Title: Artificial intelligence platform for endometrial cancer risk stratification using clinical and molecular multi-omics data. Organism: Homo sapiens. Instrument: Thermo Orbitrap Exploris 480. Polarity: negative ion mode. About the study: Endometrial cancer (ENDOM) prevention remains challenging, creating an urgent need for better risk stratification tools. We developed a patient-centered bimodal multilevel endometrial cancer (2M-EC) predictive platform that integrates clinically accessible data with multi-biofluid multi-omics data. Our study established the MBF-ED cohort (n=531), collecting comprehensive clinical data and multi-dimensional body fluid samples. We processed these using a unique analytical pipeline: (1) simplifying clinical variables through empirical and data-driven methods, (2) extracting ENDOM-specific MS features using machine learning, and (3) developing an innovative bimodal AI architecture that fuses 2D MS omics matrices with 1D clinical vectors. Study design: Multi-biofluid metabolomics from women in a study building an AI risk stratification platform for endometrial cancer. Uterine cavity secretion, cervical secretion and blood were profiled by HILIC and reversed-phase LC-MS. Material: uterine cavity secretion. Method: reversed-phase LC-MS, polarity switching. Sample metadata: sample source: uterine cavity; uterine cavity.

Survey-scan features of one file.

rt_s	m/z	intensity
556	695.340	4.4e5
557	490.330	2.3e6
557	600.411	8.9e5
557	367.358	7.0e5
557	618.326	6.2e5
557	818.539	5.2e5
557	236.930	4.6e5
557	97.931	4.2e5
557	829.576	3.9e5
558	884.536	3.7e6
558	559.304	2.4e6
558	473.267	1.0e6
558	268.204	8.9e5
558	475.321	6.4e5
558	566.450	5.6e5
558	449.324	5.1e5
558	481.332	5.1e5
558	438.268	4.7e5
558	358.242	4.7e5
558	180.890	4.5e5
558	563.431	4.3e5
558	586.166	3.7e5
558	341.270	1.1e6
558	466.361	8.7e5
558	556.304	6.7e5
558	325.274	6.6e5
558	283.254	3.7e5
559	466.330	1.3e6
559	183.012	1.1e6
559	1096.760	5.7e5
559	354.301	4.4e5
559	479.374	4.1e5
560	433.332	2.3e6
560	417.210	1.9e6
560	409.332	8.7e5
560	246.075	5.6e5
560	489.259	4.7e5
560	192.882	3.9e5
560	597.365	1.4e6
560	341.306	8.4e5
